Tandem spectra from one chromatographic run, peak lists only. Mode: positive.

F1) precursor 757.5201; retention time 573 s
184.074 [100]
185.077 [5]
522.360 [4]
176.137 [3]
157.104 [3]
227.200 [3]
159.156 [3]
138.970 [3]
241.889 [3]
195.003 [3]
755.526 [3]
215.148 [3]
117.113 [3]
175.133 [3]
187.126 [3]
203.142 [3]
186.139 [3]
301.005 [3]
261.171 [3]
291.218 [3]
244.167 [3]
712.496 [3]
716.785 [3]
124.999 [2]
154.032 [2]
242.285 [2]
287.182 [2]
310.196 [2]

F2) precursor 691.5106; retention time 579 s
691.510 [100]
689.495 [15]
551.510 [12]
171.101 [10]
177.125 [10]
229.139 [10]
125.095 [10]
200.135 [10]
435.281 [10]
527.339 [9]
340.286 [9]
394.277 [8]
263.011 [8]
558.395 [8]
167.089 [8]
433.249 [8]
242.291 [8]
294.239 [8]
351.231 [8]
689.567 [8]
408.241 [8]
598.272 [8]
131.033 [8]
135.117 [8]
175.142 [8]
83.086 [8]
309.275 [8]
505.340 [8]

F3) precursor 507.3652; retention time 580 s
507.365 [100]
313.276 [28]
195.100 [23]
505.328 [17]
124.129 [15]
458.286 [14]
166.091 [13]
183.070 [13]
86.097 [13]
439.257 [12]
132.100 [12]
205.095 [12]
272.164 [12]
181.087 [11]
364.262 [11]
160.972 [11]
325.135 [11]
505.426 [11]
226.128 [10]
130.129 [10]
171.072 [9]
260.975 [9]
272.187 [9]
504.289 [9]
135.124 [9]
311.307 [9]
223.101 [8]
303.185 [8]

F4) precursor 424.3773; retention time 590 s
214.984 [100]
197.012 [91]
198.990 [87]
229.001 [80]
179.000 [70]
180.981 [62]
213.007 [55]
247.064 [42]
196.974 [40]
118.087 [36]
281.069 [31]
160.133 [31]
164.985 [29]
194.999 [29]
263.061 [29]
279.090 [27]
248.996 [26]
182.995 [24]
217.005 [24]
345.163 [22]
230.980 [22]
81.074 [21]
210.999 [21]
247.011 [20]
264.260 [18]
124.125 [18]
214.013 [18]
69.056 [17]

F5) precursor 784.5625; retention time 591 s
184.074 [100]
782.569 [67]
186.124 [52]
175.129 [41]
215.146 [40]
244.166 [31]
233.174 [31]
784.571 [28]
781.568 [25]
291.225 [25]
723.494 [24]
563.376 [21]
273.705 [18]
273.185 [18]
724.498 [16]
605.541 [16]
206.133 [16]
302.210 [16]
124.085 [14]
690.641 [14]
233.095 [14]
269.182 [14]
499.369 [14]
577.806 [14]
195.005 [13]
99.081 [13]
176.136 [13]
699.935 [13]

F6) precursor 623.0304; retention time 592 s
264.266 [100]
623.031 [98]
265.269 [30]
604.602 [26]
540.005 [16]
605.613 [15]
619.360 [15]
166.096 [15]
621.359 [14]
619.461 [13]
375.243 [12]
190.905 [12]
254.249 [12]
620.872 [12]
93.070 [12]
155.010 [12]
96.090 [11]
236.247 [11]
247.241 [11]
260.163 [11]
294.146 [11]
601.364 [11]
222.911 [11]
456.254 [11]
338.334 [10]
475.193 [10]
215.162 [10]
290.117 [10]

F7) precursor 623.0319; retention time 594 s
264.269 [100]
540.003 [84]
288.195 [77]
286.179 [53]
623.029 [47]
265.273 [41]
290.927 [25]
558.010 [24]
282.280 [22]
391.979 [22]
411.977 [20]
420.379 [19]
456.001 [19]
101.073 [18]
477.982 [18]
125.996 [18]
300.294 [18]
263.882 [18]
340.355 [17]
101.992 [17]
253.964 [17]
249.979 [17]
620.364 [17]
109.101 [16]
289.205 [16]
167.112 [16]
273.100 [16]
287.181 [16]

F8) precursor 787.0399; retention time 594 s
184.074 [100]
605.548 [28]
117.091 [24]
784.566 [21]
291.216 [20]
186.125 [19]
244.168 [18]
273.188 [16]
689.644 [15]
782.551 [12]
783.579 [12]
476.341 [11]
233.179 [11]
245.171 [10]
99.080 [10]
255.154 [10]
118.089 [9]
234.176 [9]
777.590 [9]
157.107 [9]
229.143 [9]
376.206 [9]
520.501 [9]
784.073 [9]
672.431 [8]
86.097 [8]
162.975 [8]
200.867 [8]

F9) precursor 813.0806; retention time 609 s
184.076 [100]
117.091 [67]
186.126 [38]
756.558 [29]
810.604 [26]
175.136 [25]
215.145 [25]
176.143 [23]
244.167 [23]
674.625 [20]
291.215 [17]
507.235 [16]
809.633 [16]
371.253 [16]
244.134 [15]
130.081 [15]
770.479 [15]
157.116 [15]
247.117 [15]
216.155 [14]
200.124 [14]
810.656 [14]
809.417 [13]
437.380 [13]
183.912 [13]
233.182 [13]
299.730 [13]
349.263 [13]

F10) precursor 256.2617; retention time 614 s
186.056 [100]
175.064 [45]
147.069 [26]
146.061 [20]
188.069 [16]
202.089 [15]
187.053 [14]
118.063 [13]
128.053 [9]
160.098 [8]
200.072 [8]
210.070 [8]
69.101 [8]
133.053 [8]
109.044 [8]
162.053 [8]
192.066 [8]
168.051 [7]
176.069 [7]
61.058 [7]
158.064 [7]
146.027 [7]
201.074 [6]
198.087 [6]
97.112 [6]
171.072 [6]
180.851 [6]
227.130 [6]

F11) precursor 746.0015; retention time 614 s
603.536 [100]
605.545 [39]
184.074 [32]
87.045 [30]
200.120 [29]
604.540 [29]
606.555 [26]
203.127 [25]
319.219 [22]
157.125 [21]
261.169 [19]
233.172 [18]
99.078 [18]
649.405 [16]
138.093 [13]
603.630 [12]
173.150 [11]
215.868 [11]
258.159 [11]
381.087 [11]
175.140 [11]
186.139 [10]
204.130 [10]
540.240 [10]
117.090 [10]
203.169 [10]
341.196 [10]
687.598 [10]

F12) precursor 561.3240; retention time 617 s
282.280 [100]
310.308 [95]
561.328 [46]
559.381 [39]
559.511 [30]
86.099 [27]
309.326 [21]
327.339 [20]
299.299 [18]
515.322 [17]
262.257 [15]
345.155 [14]
163.107 [13]
281.291 [13]
299.145 [12]
310.146 [12]
95.089 [11]
559.444 [11]
268.214 [11]
535.606 [10]
107.058 [10]
280.255 [10]
520.419 [10]
149.021 [10]
228.895 [10]
286.186 [10]
413.285 [10]
558.395 [10]

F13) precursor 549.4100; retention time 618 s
270.187 [100]
549.408 [60]
264.273 [55]
405.327 [38]
282.280 [36]
194.121 [30]
202.991 [28]
547.385 [26]
268.163 [24]
313.189 [24]
196.131 [23]
299.296 [22]
95.087 [22]
278.281 [22]
133.080 [21]
160.077 [21]
143.018 [21]
229.178 [21]
297.195 [21]
311.166 [21]
317.042 [21]
546.369 [20]
270.955 [20]
273.169 [20]
296.249 [19]
298.346 [19]
271.263 [19]
401.290 [19]

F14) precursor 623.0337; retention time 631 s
264.269 [100]
623.032 [95]
540.004 [51]
477.997 [41]
455.988 [32]
475.993 [30]
621.419 [28]
349.966 [28]
352.260 [24]
351.991 [23]
353.929 [23]
416.025 [23]
602.890 [23]
619.360 [21]
290.934 [20]
268.931 [20]
331.948 [20]
248.911 [18]
248.983 [18]
284.302 [18]
353.959 [18]
425.342 [18]
562.466 [18]
250.265 [18]
81.065 [17]
322.342 [17]
368.760 [17]
541.010 [17]

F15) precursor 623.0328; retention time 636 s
623.033 [100]
264.268 [38]
621.419 [32]
282.279 [31]
620.369 [28]
393.977 [26]
123.999 [24]
619.367 [23]
620.449 [22]
477.988 [21]
540.006 [21]
413.205 [21]
310.322 [20]
621.365 [20]
307.011 [20]
236.247 [19]
332.354 [19]
294.218 [19]
387.213 [19]
373.712 [19]
354.936 [18]
415.961 [18]
125.995 [18]
373.966 [18]
541.018 [18]
259.128 [18]
473.695 [18]
329.007 [18]

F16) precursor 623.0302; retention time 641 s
623.031 [100]
540.006 [61]
264.270 [37]
282.275 [37]
541.009 [35]
621.459 [35]
477.981 [32]
284.304 [31]
265.276 [31]
558.016 [29]
620.370 [29]
336.951 [28]
558.036 [28]
619.605 [28]
429.315 [27]
353.956 [27]
621.417 [25]
117.090 [24]
310.339 [24]
336.389 [24]
550.480 [23]
246.924 [22]
462.367 [22]
620.451 [22]
620.590 [22]
227.205 [22]
393.978 [21]
567.327 [21]

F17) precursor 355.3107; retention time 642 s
355.310 [100]
353.357 [24]
171.089 [19]
340.358 [14]
159.092 [13]
158.098 [13]
184.891 [12]
233.228 [11]
110.943 [10]
310.307 [10]
353.268 [9]
256.196 [8]
184.071 [8]
200.236 [8]

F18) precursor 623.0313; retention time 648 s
623.032 [100]
264.271 [77]
282.277 [48]
265.276 [47]
365.314 [46]
97.106 [44]
620.372 [43]
278.720 [38]
133.094 [37]
604.604 [36]
193.183 [33]
293.213 [32]
317.138 [32]
606.619 [32]
300.250 [31]
313.281 [31]
620.602 [31]
489.059 [30]
491.335 [29]
252.259 [29]
335.249 [29]
347.201 [29]
354.334 [28]
373.336 [28]
350.952 [27]
620.486 [27]
214.146 [27]
192.132 [26]

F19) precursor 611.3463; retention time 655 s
313.181 [100]
553.382 [43]
554.389 [39]
609.337 [39]
315.178 [34]
313.227 [19]
202.903 [17]
282.275 [16]
310.335 [15]
584.461 [14]
608.466 [14]
327.351 [14]
556.403 [14]
205.103 [13]
307.181 [13]
496.339 [13]
138.126 [12]
241.895 [12]
521.480 [12]
555.392 [12]
589.711 [12]
155.181 [12]
602.904 [12]
607.452 [11]
114.091 [11]
318.995 [11]
137.137 [11]
424.215 [11]

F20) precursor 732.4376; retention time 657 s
732.440 [100]
184.074 [27]
526.269 [16]
676.369 [8]
591.531 [8]
677.376 [6]
527.275 [6]
615.492 [5]
592.536 [4]
172.080 [4]
616.495 [3]
633.578 [3]
258.146 [3]
115.068 [3]
259.208 [3]
679.372 [3]
158.963 [2]
203.131 [2]
215.110 [2]
239.170 [2]
526.404 [2]
553.385 [2]
414.818 [2]
121.103 [2]
319.230 [2]
719.970 [2]
135.115 [2]
175.055 [2]

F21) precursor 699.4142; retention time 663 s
699.413 [100]
184.075 [12]
109.100 [8]
468.473 [8]
87.048 [8]
124.999 [8]
669.923 [8]
98.032 [8]
642.579 [8]
549.305 [8]
439.244 [8]
124.118 [7]
190.043 [7]
320.994 [7]
685.364 [7]
324.834 [7]
346.337 [7]
696.640 [7]
475.293 [7]
589.312 [7]
695.612 [7]
111.077 [6]
206.895 [6]
203.135 [6]
696.393 [6]
264.266 [6]
175.152 [6]
547.304 [6]

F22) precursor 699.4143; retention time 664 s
699.412 [100]
632.485 [17]
695.628 [15]
697.498 [15]
531.341 [13]
521.508 [12]
311.362 [12]
268.006 [12]
355.112 [12]
184.073 [11]
115.079 [11]
372.261 [11]
311.293 [10]
125.092 [10]
615.497 [10]
239.235 [10]
264.276 [10]
99.047 [10]
697.385 [10]
139.113 [9]
187.074 [9]
301.180 [9]
437.135 [9]
91.075 [9]
398.988 [8]
600.501 [8]
540.253 [8]
578.996 [8]

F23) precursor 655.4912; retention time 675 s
655.494 [100]
590.480 [24]
469.912 [19]
589.482 [19]
275.233 [16]
652.509 [16]
319.220 [15]
252.266 [14]
131.090 [13]
151.110 [13]
311.177 [13]
206.195 [12]
264.266 [12]
567.412 [12]
283.284 [11]
339.290 [11]
339.334 [11]
495.246 [11]
653.571 [11]
260.172 [10]
279.091 [10]
109.098 [10]
203.022 [10]
341.314 [10]
111.117 [10]
480.267 [9]
514.257 [9]
201.039 [9]

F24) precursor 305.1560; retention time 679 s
175.064 [100]
146.063 [40]
286.181 [36]
214.085 [15]
200.071 [15]
302.202 [15]
199.138 [14]
133.047 [13]
138.881 [13]
185.067 [13]
230.191 [13]
147.072 [12]
207.127 [12]
176.077 [12]
187.056 [12]
188.067 [12]
215.092 [11]
173.043 [11]
119.060 [10]
188.100 [10]
132.043 [9]
252.149 [9]
303.333 [9]
303.216 [9]
145.060 [9]
186.061 [8]
254.798 [8]
285.168 [8]

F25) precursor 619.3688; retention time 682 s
619.365 [100]
264.272 [34]
475.986 [29]
265.271 [28]
617.503 [24]
228.090 [20]
540.000 [18]
573.412 [18]
355.221 [17]
247.090 [17]
423.364 [17]
599.591 [17]
352.943 [16]
252.263 [16]
292.298 [16]
311.296 [15]
289.948 [15]
237.259 [15]
496.517 [15]
305.206 [14]
617.450 [14]
342.777 [14]
603.579 [14]
586.579 [14]
540.522 [13]
292.230 [13]
615.485 [13]
443.295 [13]

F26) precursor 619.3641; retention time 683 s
619.369 [100]
264.267 [53]
96.080 [22]
539.994 [21]
123.117 [16]
276.223 [16]
617.626 [16]
282.277 [16]
567.683 [16]
227.011 [15]
564.660 [15]
366.260 [15]
324.960 [15]
327.081 [15]
557.990 [15]
617.385 [14]
252.268 [14]
478.071 [13]
352.950 [13]
573.367 [13]
415.969 [13]
338.339 [12]
558.470 [12]
361.229 [11]
492.322 [11]
331.970 [11]
421.983 [11]
433.990 [11]

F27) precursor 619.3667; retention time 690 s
619.363 [100]
617.496 [28]
574.359 [27]
475.990 [25]
282.280 [23]
172.077 [20]
205.198 [20]
617.584 [20]
356.338 [19]
540.002 [19]
616.573 [18]
342.851 [17]
264.322 [17]
545.478 [17]
559.020 [17]
117.096 [17]
276.206 [17]
505.258 [17]
617.428 [17]
264.270 [16]
242.843 [16]
310.353 [16]
126.028 [15]
255.287 [15]
302.154 [15]
369.963 [15]
534.480 [15]
616.743 [15]

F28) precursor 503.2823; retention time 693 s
503.280 [100]
457.276 [39]
185.890 [17]
245.910 [16]
501.439 [15]
196.115 [14]
401.239 [13]
189.015 [13]
206.904 [13]
370.357 [12]
501.379 [12]
400.236 [12]
181.119 [11]
251.881 [11]
298.207 [11]
488.426 [10]
218.129 [10]
437.193 [10]
497.469 [10]
501.543 [10]
154.123 [10]
357.270 [10]
251.140 [10]
371.169 [10]
238.925 [9]
247.083 [9]
225.107 [9]
500.031 [9]

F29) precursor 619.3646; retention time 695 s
540.008 [100]
619.365 [100]
558.014 [57]
616.583 [57]
264.267 [52]
173.143 [45]
164.147 [36]
184.894 [36]
212.206 [33]
288.926 [33]
316.943 [31]
175.126 [31]
413.975 [30]
188.114 [30]
445.264 [30]
121.098 [29]
478.013 [29]
495.918 [29]
322.313 [28]
165.994 [27]
571.463 [27]
201.168 [26]
271.941 [26]
573.361 [26]
617.595 [26]
599.595 [25]
617.513 [25]
269.240 [24]

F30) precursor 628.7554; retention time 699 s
400.184 [100]
626.406 [93]
186.129 [91]
203.124 [84]
357.197 [82]
189.080 [76]
313.282 [76]
319.230 [76]
258.143 [73]
327.019 [73]
592.502 [73]
625.401 [72]
264.179 [71]
580.901 [71]
123.044 [70]
175.135 [70]
246.255 [70]
594.694 [70]
624.631 [68]
337.274 [66]
358.992 [66]
625.536 [65]
588.032 [63]
242.901 [62]
389.249 [61]
544.944 [61]
626.695 [59]
291.208 [57]

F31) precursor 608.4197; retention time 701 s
608.417 [100]
310.312 [11]
341.361 [11]
559.287 [9]
132.990 [8]
249.225 [8]
297.287 [8]
87.044 [8]
207.187 [8]
119.086 [7]
606.421 [7]
172.074 [7]
417.441 [7]
368.252 [6]
264.266 [6]
339.278 [6]
402.242 [6]
121.103 [6]
453.019 [6]
606.550 [6]
279.231 [5]
228.135 [5]
236.243 [5]
80.949 [5]
531.455 [5]
601.494 [5]
198.914 [5]
337.293 [5]

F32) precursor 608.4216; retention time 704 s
608.422 [100]
341.322 [2]
310.313 [2]
354.293 [2]
432.824 [2]
169.123 [2]
598.463 [2]
207.119 [2]
454.909 [2]
209.106 [2]
289.992 [2]
346.057 [2]
227.197 [2]
597.733 [2]
605.387 [2]
605.563 [2]
297.295 [2]
245.060 [2]
554.120 [2]
382.996 [2]
87.044 [2]
203.127 [2]
294.212 [2]
307.761 [2]
487.311 [2]
198.863 [2]
264.264 [2]
319.255 [2]

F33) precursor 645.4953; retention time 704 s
608.420 [100]
609.418 [30]
264.270 [20]
643.497 [17]
263.134 [14]
265.270 [14]
280.262 [13]
85.102 [13]
185.054 [13]
254.820 [13]
579.432 [13]
317.216 [11]
282.275 [11]
184.894 [10]
216.920 [10]
291.215 [10]
474.324 [10]
586.473 [10]
587.542 [9]
458.252 [9]
496.083 [8]
611.935 [8]
530.385 [8]
206.893 [8]
230.242 [8]
577.491 [8]
643.589 [8]
368.886 [8]

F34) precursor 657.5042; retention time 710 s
657.505 [100]
319.224 [14]
433.361 [14]
655.465 [14]
373.231 [13]
557.535 [13]
319.262 [13]
655.279 [13]
317.208 [13]
293.312 [12]
316.798 [12]
337.277 [12]
255.055 [12]
344.217 [12]
497.429 [11]
376.264 [11]
535.785 [11]
614.552 [11]
291.035 [11]
320.218 [11]
654.434 [11]
162.904 [10]
297.281 [10]
321.239 [10]
616.333 [10]
655.996 [10]
524.494 [9]
548.965 [9]

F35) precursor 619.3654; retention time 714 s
619.363 [100]
573.350 [35]
511.164 [23]
539.991 [21]
489.335 [18]
151.110 [17]
558.008 [17]
348.702 [17]
377.267 [17]
443.261 [17]
616.579 [17]
190.973 [16]
264.260 [16]
338.276 [16]
311.292 [15]
332.937 [15]
617.261 [15]
331.958 [15]
617.513 [15]
109.102 [14]
381.223 [14]
493.994 [14]
456.002 [14]
477.982 [14]
575.481 [14]
134.102 [13]
308.325 [13]
616.491 [13]

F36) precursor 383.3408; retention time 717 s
383.342 [100]
101.079 [19]
158.102 [12]
199.124 [10]
211.100 [9]
323.088 [9]
157.094 [9]
264.147 [9]
315.187 [9]
158.084 [8]
324.324 [8]
241.806 [8]
316.660 [8]
325.264 [8]
293.090 [7]
187.125 [6]
171.098 [6]
132.159 [5]

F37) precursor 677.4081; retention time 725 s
677.406 [100]
292.300 [18]
310.307 [17]
115.952 [14]
158.968 [14]
342.791 [14]
250.217 [11]
393.933 [11]
308.286 [11]
265.282 [11]
398.408 [10]
505.382 [10]
667.311 [10]
495.285 [9]
331.995 [9]
341.306 [9]
429.945 [9]
623.380 [8]
368.313 [8]
412.933 [8]
658.646 [8]
353.357 [8]
612.469 [7]
663.445 [7]
675.439 [7]
253.267 [7]
351.174 [7]
675.518 [7]

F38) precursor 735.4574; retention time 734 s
184.076 [100]
735.451 [46]
260.170 [20]
597.481 [18]
120.968 [17]
231.084 [17]
667.546 [17]
575.507 [16]
164.009 [16]
480.360 [16]
617.025 [14]
622.573 [14]
184.101 [13]
120.985 [13]
282.282 [13]
731.577 [13]
311.044 [12]
689.446 [12]
733.470 [12]
99.081 [12]
276.164 [12]
286.173 [12]
592.535 [12]
349.252 [11]
563.511 [11]
619.462 [11]
216.930 [10]
287.179 [10]

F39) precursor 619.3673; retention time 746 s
619.369 [100]
573.357 [43]
540.008 [36]
95.048 [34]
289.948 [32]
617.390 [31]
278.153 [28]
332.935 [27]
455.987 [26]
561.496 [25]
216.922 [24]
527.359 [23]
466.970 [22]
175.150 [21]
371.970 [21]
297.175 [20]
415.978 [20]
435.981 [20]
584.588 [20]
477.999 [20]
549.954 [19]
555.544 [19]
208.965 [18]
247.202 [18]
266.291 [18]
380.925 [18]
616.477 [18]
140.906 [18]

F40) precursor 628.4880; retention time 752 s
560.502 [100]
561.511 [45]
562.504 [16]
131.058 [15]
393.193 [11]
436.853 [11]
561.604 [11]
503.282 [11]
585.549 [11]
368.390 [10]
560.569 [10]
323.174 [10]
560.390 [10]
355.281 [10]
625.463 [9]
423.377 [9]
466.309 [9]
115.083 [9]
564.585 [9]
563.170 [9]
355.068 [8]
385.072 [8]
564.477 [8]
266.911 [8]
298.276 [8]
564.735 [8]
567.338 [8]
216.928 [8]

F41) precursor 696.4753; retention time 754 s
560.500 [100]
561.504 [34]
694.628 [18]
270.197 [14]
377.260 [14]
560.441 [13]
261.170 [12]
567.465 [12]
532.548 [12]
599.499 [11]
255.233 [11]
585.518 [11]
97.106 [10]
203.144 [10]
522.876 [10]
363.303 [10]
542.498 [10]
564.784 [9]
475.236 [9]
565.733 [9]
694.429 [9]
509.351 [9]
577.515 [9]
418.255 [9]
551.489 [9]
145.089 [9]
206.899 [9]
421.248 [9]

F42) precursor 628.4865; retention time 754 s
560.500 [100]
561.503 [64]
264.267 [9]
416.297 [8]
403.112 [7]
562.506 [7]
561.323 [6]
563.512 [6]
560.583 [6]
547.201 [6]
313.273 [5]
425.468 [5]
561.937 [5]
369.386 [5]
340.360 [5]
626.321 [5]
216.921 [5]
586.517 [5]
439.307 [4]
191.130 [4]
311.292 [4]
560.663 [4]
281.124 [4]
625.578 [4]
158.988 [4]
355.067 [4]
359.026 [4]
625.372 [4]

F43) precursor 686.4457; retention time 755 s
560.500 [100]
561.500 [38]
549.492 [19]
183.214 [14]
560.558 [14]
304.262 [13]
203.127 [13]
610.405 [11]
242.282 [11]
127.148 [10]
605.064 [10]
683.582 [10]
219.170 [10]
300.301 [10]
641.471 [10]
330.273 [10]
562.501 [10]
647.633 [10]
424.366 [9]
560.605 [9]
326.247 [9]
516.499 [9]
284.162 [9]
623.028 [9]
377.263 [9]
555.355 [9]
560.016 [9]
644.995 [9]

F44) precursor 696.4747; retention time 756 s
560.502 [100]
561.500 [30]
639.491 [21]
694.623 [19]
90.982 [17]
562.507 [16]
313.213 [13]
560.986 [12]
559.518 [12]
693.486 [12]
253.178 [11]
117.094 [11]
309.296 [10]
399.254 [10]
154.083 [10]
552.080 [10]
498.653 [10]
505.039 [10]
561.579 [9]
692.637 [9]
87.044 [9]
576.477 [9]
639.534 [9]
560.623 [9]
442.989 [8]
633.519 [8]
430.217 [8]
415.223 [8]

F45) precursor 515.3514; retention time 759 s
515.357 [100]
256.259 [20]
283.258 [20]
318.786 [13]
470.317 [13]
333.148 [13]
264.263 [12]
257.269 [11]
121.101 [11]
219.756 [11]
88.076 [10]
279.234 [10]
513.262 [10]
148.054 [10]
336.809 [10]
469.302 [10]
362.269 [10]
240.217 [10]
449.928 [9]
512.432 [9]
381.802 [9]
513.599 [9]
253.875 [9]
512.518 [9]
298.180 [8]
472.341 [8]
82.948 [8]
513.486 [7]

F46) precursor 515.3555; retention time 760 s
515.355 [100]
256.265 [27]
469.314 [26]
143.016 [20]
318.801 [19]
133.103 [18]
89.006 [18]
329.032 [17]
131.031 [16]
106.950 [16]
306.137 [16]
311.314 [16]
283.275 [15]
411.283 [15]
255.846 [15]
513.512 [15]
485.185 [14]
199.076 [13]
474.275 [13]
286.819 [12]
299.909 [12]
301.795 [12]
469.361 [12]
513.279 [12]
496.486 [11]
205.081 [11]
363.788 [11]
431.278 [11]

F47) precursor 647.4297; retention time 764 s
264.269 [100]
282.279 [41]
647.434 [19]
474.374 [18]
424.223 [15]
603.408 [13]
153.091 [13]
643.992 [13]
645.587 [13]
261.167 [13]
265.263 [13]
645.486 [13]
310.332 [12]
445.273 [12]
248.119 [12]
252.300 [11]
644.484 [11]
252.268 [11]
279.231 [11]
276.335 [11]
282.312 [11]
644.592 [11]
234.953 [10]
181.052 [10]
477.305 [10]
645.420 [10]
368.382 [10]
449.364 [10]

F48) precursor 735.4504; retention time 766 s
735.456 [100]
184.074 [57]
231.163 [19]
166.071 [18]
165.022 [17]
288.207 [17]
246.153 [16]
458.814 [16]
176.993 [15]
221.137 [15]
306.162 [14]
391.161 [13]
378.365 [13]
475.331 [13]
537.398 [12]
413.205 [12]
591.524 [12]
695.445 [12]
560.549 [11]
644.466 [11]
494.990 [11]
667.529 [11]
477.310 [10]
490.506 [10]
466.420 [10]
592.593 [10]
666.512 [9]
733.566 [9]

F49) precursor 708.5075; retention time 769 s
551.330 [100]
639.496 [74]
607.388 [65]
663.450 [44]
664.450 [43]
552.334 [41]
640.492 [40]
495.264 [39]
608.389 [39]
496.267 [32]
664.513 [26]
537.392 [20]
706.462 [18]
115.079 [17]
285.964 [17]
646.419 [17]
173.098 [16]
115.965 [15]
131.037 [15]
185.814 [15]
297.298 [14]
515.302 [14]
225.047 [14]
607.443 [14]
607.540 [13]
326.814 [13]
642.518 [13]
214.201 [12]

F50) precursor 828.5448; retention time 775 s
166.098 [100]
167.102 [15]
124.087 [14]
662.594 [11]
663.492 [10]
165.116 [10]
166.135 [9]
164.117 [9]
163.122 [8]
667.541 [8]
135.101 [8]
697.480 [8]
761.467 [8]
607.384 [7]
149.076 [7]
172.142 [7]
209.014 [7]
788.956 [7]
164.147 [7]
170.119 [7]
669.527 [7]
667.410 [6]
523.053 [6]
578.508 [6]
170.093 [6]
608.411 [5]
154.988 [5]
164.956 [5]

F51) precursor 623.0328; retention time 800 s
623.037 [100]
558.016 [46]
540.004 [45]
248.983 [43]
415.970 [41]
541.003 [38]
269.939 [37]
393.977 [33]
289.941 [32]
478.992 [26]
416.967 [24]
414.984 [23]
287.953 [23]
404.075 [23]
475.996 [21]
289.975 [21]
292.006 [21]
331.960 [21]
438.678 [20]
281.861 [20]
533.713 [20]
158.960 [19]
188.005 [19]
327.296 [19]
474.854 [19]
323.928 [19]
477.977 [19]
453.071 [18]

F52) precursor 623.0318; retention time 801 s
623.032 [100]
540.007 [94]
289.946 [31]
455.996 [31]
413.977 [28]
558.012 [28]
331.957 [28]
125.101 [27]
353.014 [26]
325.275 [25]
351.966 [24]
444.832 [21]
471.918 [21]
475.992 [20]
247.940 [20]
394.975 [20]
574.347 [20]
140.979 [20]
533.883 [19]
195.833 [19]
333.950 [18]
501.530 [18]
370.847 [17]
339.184 [17]
125.990 [17]
168.970 [17]
411.993 [17]
393.898 [16]

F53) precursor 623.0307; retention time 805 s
623.030 [100]
540.008 [94]
415.975 [37]
477.992 [37]
558.015 [36]
456.990 [24]
290.930 [21]
393.971 [19]
475.993 [17]
82.031 [17]
248.895 [17]
494.003 [16]
333.948 [16]
351.956 [15]
460.885 [15]
269.808 [15]
431.290 [15]
455.983 [15]
541.010 [15]
180.875 [15]
312.008 [15]
479.988 [15]
329.198 [15]
141.962 [14]
169.956 [14]
479.409 [14]
246.986 [14]
476.749 [14]

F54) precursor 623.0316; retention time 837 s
623.031 [100]
540.007 [95]
477.987 [46]
558.011 [40]
475.992 [38]
393.969 [38]
455.993 [37]
541.009 [35]
416.949 [26]
394.976 [25]
413.979 [24]
291.939 [22]
329.957 [22]
331.951 [21]
289.974 [21]
464.815 [18]
103.995 [17]
455.791 [17]
288.929 [16]
351.961 [16]
120.996 [15]
528.938 [15]
289.940 [15]
266.920 [15]
543.001 [15]
252.932 [14]
391.975 [14]
228.971 [14]

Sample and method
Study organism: Homo sapiens
Instrument: maXis
Study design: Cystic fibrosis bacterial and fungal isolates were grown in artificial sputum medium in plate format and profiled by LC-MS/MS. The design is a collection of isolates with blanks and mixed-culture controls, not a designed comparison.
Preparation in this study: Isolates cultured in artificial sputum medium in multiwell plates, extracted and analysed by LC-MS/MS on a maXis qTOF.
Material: culture
Medium: artificial sputum medium
Study: CF Strains ASM Media
